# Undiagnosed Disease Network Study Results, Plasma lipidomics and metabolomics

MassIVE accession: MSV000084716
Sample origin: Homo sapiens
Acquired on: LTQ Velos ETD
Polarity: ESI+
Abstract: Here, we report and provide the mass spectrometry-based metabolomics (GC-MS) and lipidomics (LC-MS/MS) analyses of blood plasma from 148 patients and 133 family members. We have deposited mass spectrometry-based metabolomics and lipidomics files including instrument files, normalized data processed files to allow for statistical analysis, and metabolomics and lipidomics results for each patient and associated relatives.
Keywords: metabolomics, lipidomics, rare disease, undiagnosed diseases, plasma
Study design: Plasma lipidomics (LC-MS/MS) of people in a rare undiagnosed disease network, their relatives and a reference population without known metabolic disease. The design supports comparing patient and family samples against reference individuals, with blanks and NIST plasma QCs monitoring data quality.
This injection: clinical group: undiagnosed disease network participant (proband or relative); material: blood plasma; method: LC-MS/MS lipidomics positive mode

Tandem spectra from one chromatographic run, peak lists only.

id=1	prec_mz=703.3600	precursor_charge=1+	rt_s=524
           Ion m/z relative abundance
          128.9533                  6
          184.0733                 31
          189.0311                 26
          190.0349                  9
          241.0623                 27
          242.0653                 18
          243.0672                  8
          245.0936                 44
          246.0972                 33
          247.0990                 13
          401.2081                 60
          402.2118                100
          403.2145                 90

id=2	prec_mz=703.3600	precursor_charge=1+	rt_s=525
           Ion m/z relative abundance
          184.0261                  8
          245.1390                  5
          371.3235                  4
          401.1952                 54
          402.1914                 95
          403.2238                100
          618.2049                  4
          619.1359                  4
          621.0278                  9
          643.3131                  8
          644.4540                  9
          646.8005                  4
          647.4255                  6
          685.5000                  7

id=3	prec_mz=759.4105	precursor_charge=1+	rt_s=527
           Ion m/z relative abundance
          128.9529                  4
          184.0732                100
          185.0772                  6
          241.0632                  8
          245.0943                 14
          283.2646                  4
          371.1970                  4
          401.2083                 96
          677.4092                  8
          701.3602                 13

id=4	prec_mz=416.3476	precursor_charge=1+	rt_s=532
           Ion m/z relative abundance
          112.0395                 13
          128.9536                 63
          152.9738                 15
          160.0283                 40
          283.2634                 42
          297.2782                100
          301.2113                 44
          313.2231                 13
          337.0626                 17
          341.2749                 14
          357.1485                 33
          358.1520                 37
          368.8988                 17
          402.8903                 15

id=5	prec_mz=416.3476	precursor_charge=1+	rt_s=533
           Ion m/z relative abundance
          175.0635                 11
          263.2897                  8
          283.2417                 28
          284.7298                 10
          291.2911                  6
          297.2896                 56
          301.2305                 31
          306.2153                  8
          311.2428                  7
          313.3586                  9
          315.3786                  6
          328.1499                  6
          329.3624                 23
          331.0903                 15
          332.0078                  9
          334.8661                 36
          338.3817                 11
          339.3496                 14
          344.3730                  6
          354.2214                 13
          356.3564                 20
          357.2662                 38
          358.2506                 38
          358.8719                 12
          360.2576                 16
          361.2271                  8
          365.0353                  6
          375.2434                 30
          380.4258                 19
          388.4399                 13
          398.1921                100
          399.3266                 90
          400.1711                 11
          407.7217                  6
          408.8736                 16
          416.3537                 69

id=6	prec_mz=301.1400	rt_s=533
           Ion m/z relative abundance
          245.0784                  1
          301.1418                100

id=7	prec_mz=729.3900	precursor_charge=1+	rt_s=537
           Ion m/z relative abundance
          368.9263                  6
          451.3304                  4
          473.2490                  6
          511.2621                  5
          554.3077                  6
          559.3334                  5
          565.1321                 23
          605.4231                  5
          613.5409                 10
          614.3912                 24
          624.4321                  5
          637.4520                  5
          644.3322                 28
          647.2010                  8
          653.3917                  7
          669.3410                 33
          670.4366                100
          671.4470                 36
          687.3766                  5
          711.4489                  9

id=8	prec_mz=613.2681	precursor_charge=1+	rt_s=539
           Ion m/z relative abundance
          181.0262                  8
          189.0312                  4
          227.0468                  6
          245.0937                  8
          283.1093                 12
          313.1200                100
          369.1823                 30
          501.1436                  8
          557.2061                 81
          613.2691                 36

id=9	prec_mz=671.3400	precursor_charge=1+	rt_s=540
           Ion m/z relative abundance
          181.0261                 15
          182.0297                  5
          245.0936                  4
          246.0968                  4
          283.1089                  6
          284.1133                  6
          313.1198                 12
          314.1232                 17
          315.1254                  9
          369.1823                 34
          370.1859                 49
          371.1885                 45
          558.2098                 22
          559.2121                 42
          614.2717                 28
          615.2751                100
          671.3368                 56

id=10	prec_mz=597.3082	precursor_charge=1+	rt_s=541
           Ion m/z relative abundance
          104.0551                 29
          128.9535                100
          155.0363                 33
          170.0634                 32
          223.9585                 36
          235.1023                 34
          247.9757                 28
          350.0065                 34
          392.3745                 36
          401.1780                 28
          429.2264                 33
          465.3221                 36
          565.3834                 67
          594.4825                 30

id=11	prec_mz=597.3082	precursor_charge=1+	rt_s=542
           Ion m/z relative abundance
          175.1548                  5
          181.1515                  6
          228.1731                  6
          289.1866                 11
          295.2179                 13
          297.2989                  8
          337.2530                  5
          341.0841                  8
          348.1476                  6
          366.3990                  5
          387.3652                  6
          438.4843                  9
          443.1991                  9
          455.2212                  7
          457.2820                 16
          468.3910                 15
          482.9352                  6
          485.3481                  9
          491.2098                  9
          495.4566                 12
          512.0838                 41
          513.1814                 39
          515.0696                 86
          521.1932                  8
          537.3308                 23
          538.5560                 18
          539.3270                 61
          553.1021                 10
          561.3527                 19
          565.3835                 44
          566.7222                  5
          578.7542                 29
          579.4199                100
          580.3802                 11
          587.7630                  5
          589.0362                  6

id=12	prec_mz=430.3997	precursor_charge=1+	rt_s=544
           Ion m/z relative abundance
          165.0444                  5
          207.1264                  5
          311.3394                 37
          319.0135                  5
          320.9574                 16
          340.3552                 25
          342.1163                 18
          345.0837                 34
          345.9523                  6
          348.9638                  4
          359.0543                  7
          359.8940                  4
          361.0966                  5
          370.0641                  8
          371.3731                100
          372.3370                 41
          373.2499                  8
          374.4134                  5
          386.1136                  5
          388.0203                  9
          394.4095                  5
          395.4380                  5
          412.3432                 30
          413.2839                 34

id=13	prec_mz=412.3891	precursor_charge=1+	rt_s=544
           Ion m/z relative abundance
          100.8886                 12
          110.0377                 11
          128.9536                 55
          130.0855                 17
          164.9230                 10
          171.9012                 11
          180.7803                 11
          244.9308                 15
          268.8919                 20
          293.9677                 11
          301.1411                 33
          304.7926                 11
          316.1525                 10
          327.2268                100
          352.4077                 12

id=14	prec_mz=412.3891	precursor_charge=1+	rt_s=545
           Ion m/z relative abundance
          137.0530                  6
          171.0961                  7
          239.2200                  6
          261.0433                  4
          301.1688                 25
          316.9252                  6
          323.2099                  5
          325.2766                 14
          327.1203                100
          328.0030                 21
          339.0677                  4
          352.3044                 30
          353.1727                 12
          354.7848                 18
          367.3210                  6
          368.1496                  8
          369.0767                  6
          370.3998                  6
          380.2627                  8
          385.3778                  4
          394.2852                 71
          395.1687                 38

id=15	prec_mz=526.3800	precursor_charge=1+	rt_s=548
           Ion m/z relative abundance
          104.1068                 41
          105.1101                 13
          184.0732                100
          185.0770                 37
          186.0778                 24
          508.3669                 13
          526.3770                 29

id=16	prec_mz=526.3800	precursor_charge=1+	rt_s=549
           Ion m/z relative abundance
          183.9982                 28
          185.0340                 12
          186.0331                  5
          506.3189                  4
          507.3688                 38
          508.3303                100

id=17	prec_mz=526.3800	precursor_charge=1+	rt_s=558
           Ion m/z relative abundance
          104.1068                 45
          105.1101                 15
          184.0732                100
          185.0769                 41
          186.0777                 29
          508.3673                 13
          526.3771                 31

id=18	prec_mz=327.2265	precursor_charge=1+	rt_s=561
           Ion m/z relative abundance
          133.1042                 16
          166.8714                  6
          171.0550                 13
          172.2086                  4
          177.1234                 11
          185.0590                  4
          193.1490                  8
          211.2363                  8
          217.2548                 11
          221.1889                 10
          226.2085                  5
          227.0465                 11
          228.2765                  4
          235.1627                  9
          239.0400                 11
          242.1924                  7
          247.2888                  6
          250.9720                 15
          253.2838                 44
          263.2770                  5
          267.2657                 28
          269.2059                 13
          270.2396                 19
          271.2448                 28
          282.2114                  4
          283.1742                  5
          284.2496                  4
          285.2321                  9
          295.2985                  7
          299.2560                 15
          308.3490                 42
          309.3364                100
          310.2475                 43

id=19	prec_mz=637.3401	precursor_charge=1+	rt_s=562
           Ion m/z relative abundance
          165.0313                 14
          241.0626                  7
          297.1250                 12
          353.1876                 98
          525.2216                 24
          581.2011                  7
          581.2833                 95
          637.3427                100

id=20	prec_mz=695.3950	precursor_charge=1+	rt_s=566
           Ion m/z relative abundance
          102.1332                  4
          108.9398                  4
          128.9540                 13
          145.0742                  5
          180.1434                  5
          208.0504                  6
          266.9756                  5
          273.8407                  4
          327.2263                 13
          353.1869                 15
          353.7757                  4
          443.2109                  6
          526.2918                  7
          528.8474                  5
          546.2363                  6
          568.7717                  4
          575.4144                  5
          581.2798                 45
          637.3416                100
          695.3908                 19

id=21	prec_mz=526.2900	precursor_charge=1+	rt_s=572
           Ion m/z relative abundance
          167.9798                 23
          184.0732                  7
          465.2350                100
          482.3770                  4
          526.2880                 71

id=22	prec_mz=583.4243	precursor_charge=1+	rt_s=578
           Ion m/z relative abundance
          175.1905                  6
          195.1153                  7
          215.1233                 93
          219.2202                 41
          300.7394                 23
          339.2639                  7
          369.4271                  8
          385.3387                  9
          409.2753                  7
          411.1625                  7
          415.1931                  9
          427.2370                 11
          463.3694                  6
          468.1039                 17
          469.2682                  7
          483.4905                  6
          484.2827                  6
          485.1563                  8
          486.9864                  6
          489.1445                  8
          493.4907                 17
          498.2453                 18
          501.3753                 18
          507.4969                  6
          520.6579                  9
          522.5014                  9
          523.2610                  8
          525.4176                100
          526.3516                  6
          527.3227                 62
          529.4018                  7
          536.2617                  9
          538.1501                 22
          547.5142                 19
          565.3015                 88
          566.4807                 24

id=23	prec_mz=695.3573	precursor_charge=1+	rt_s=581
           Ion m/z relative abundance
          179.1507                 12
          326.0513                 21
          327.0422                 28
          382.4585                  9
          435.3026                 15
          452.9611                 30
          455.7968                 27
          456.5170                 21
          511.3698                 15
          531.2804                 14
          553.3768                 19
          566.4805                 10
          578.7896                 11
          582.5480                 28
          594.6392                 12
          598.3787                 18
          605.2281                  9
          608.1249                 24
          612.4494                 28
          613.3251                 86
          615.3810                 12
          619.4780                 16
          620.7062                 39
          621.4851                 56
          635.5133                 44
          637.6281                 78
          638.2323                 14
          650.9349                 36
          651.8015                 11
          655.5412                 15
          663.3815                 11
          669.3441                 23
          676.7577                 14
          677.5195                 54
          678.6226                100
          687.0267                 15

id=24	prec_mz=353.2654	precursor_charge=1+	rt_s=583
           Ion m/z relative abundance
          123.1113                 30
          134.9644                 14
          137.1021                 33
          151.1547                 41
          152.0100                 11
          155.1213                 11
          162.1231                 11
          165.1201                 18
          181.9579                 16
          187.0817                 11
          191.2076                 31
          193.0709                 22
          209.2115                 11
          212.2074                  9
          225.1903                 15
          230.2266                 22
          233.2677                 24
          251.2704                 11
          255.2134                 21
          264.1553                 14
          266.2050                 84
          267.1030                 10
          267.9123                 16
          268.9691                 19
          279.2712                 56
          291.3560                 30
          293.1531                 21
          295.9756                  9
          305.3735                 17
          307.3503                 19
          309.2173                 10
          317.3170                 94
          318.3313                 15
          321.2853                 25
          325.3644                 18
          335.2469                100

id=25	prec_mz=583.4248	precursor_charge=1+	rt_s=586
           Ion m/z relative abundance
          221.1482                 13
          233.0991                  7
          327.2173                  7
          335.3661                  7
          337.3788                 11
          393.4127                  7
          429.3000                 12
          465.3079                  9
          478.5269                  7
          479.3740                  7
          491.4138                  7
          493.2651                 12
          495.0602                 12
          497.8639                 29
          499.0162                 74
          500.9939                 38
          501.9429                 16
          507.2742                 10
          517.4885                  7
          520.3959                 10
          523.3176                 64
          524.5390                 19
          525.3868                 89
          526.2410                 22
          527.2580                 48
          537.5969                 18
          539.0444                 26
          540.1177                 13
          541.2558                 14
          545.1722                 14
          546.5201                  9
          551.4486                 13
          556.9744                 20
          564.3059                 26
          565.3897                100
          566.3557                 46

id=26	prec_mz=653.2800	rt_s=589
           Ion m/z relative abundance
          329.0970                  8
          409.0636                  7
          541.1572                 34
          597.2193                100
          653.2817                 79

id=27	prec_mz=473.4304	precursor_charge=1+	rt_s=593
           Ion m/z relative abundance
          107.0492                  5
          131.0521                  9
          147.0789                  4
          149.0782                  8
          163.1084                 18
          173.0985                 46
          181.1155                  5
          191.1115                 11
          198.1381                 12
          208.1076                  6
          209.1251                 20
          226.1236                 18
          227.1118                  6
          228.1387                 27
          244.0483                100
          286.1934                 23
          314.2346                  6
          315.2205                  5
          340.2611                  4

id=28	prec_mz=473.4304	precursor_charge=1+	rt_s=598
           Ion m/z relative abundance
          131.0350                  8
          149.1497                  9
          163.1260                 17
          173.1142                 42
          181.1899                  5
          191.0935                 11
          198.2062                 15
          208.0700                  6
          209.1586                 17
          226.1430                 14
          227.1872                  5
          228.1628                 31
          244.1142                100
          286.3197                 20
          314.2383                  9
          315.3742                  6
          340.3962                  4
          386.2235                  5
          417.2419                  9

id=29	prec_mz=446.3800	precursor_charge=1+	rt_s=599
           Ion m/z relative abundance
          108.1034                  8
          123.0252                 14
          169.1841                  8
          192.2276                 10
          219.2182                 15
          222.2676                 12
          231.1878                  9
          288.2846                 17
          303.1401                 19
          316.2038                  9
          329.7712                 19
          334.1385                 11
          339.0266                 10
          342.1614                  8
          348.0204                 11
          356.7268                 21
          361.0988                 75
          362.0874                 23
          364.0356                 29
          365.0095                 39
          369.3049                 20
          372.2683                 12
          386.2921                100
          387.1736                 17
          388.2904                 42
          389.3599                 10
          390.2527                 15
          398.1944                  8
          402.2678                 16
          403.2910                 24
          411.4635                 20
          418.2247                 12
          429.4519                 44
          430.2697                 91
          431.0682                 12
          438.3150                 14

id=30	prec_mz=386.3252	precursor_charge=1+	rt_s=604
           Ion m/z relative abundance
           97.0651                  6
          110.8982                  6
          111.0450                  7
          114.9489                  7
          115.9048                  6
          128.9535                 69
          142.1460                  7
          143.8390                  7
          144.9271                  8
          154.8753                  6
          164.9202                 17
          183.9672                  6
          208.9948                  6
          224.2374                 25
          227.9845                  7
          244.9308                 10
          268.8912                  9
          278.9077                 18
          297.2803                 10
          304.8584                 10
          324.3255                  7
          325.3289                 52
          352.2552                  7
          360.9061                  7
          386.3228                100
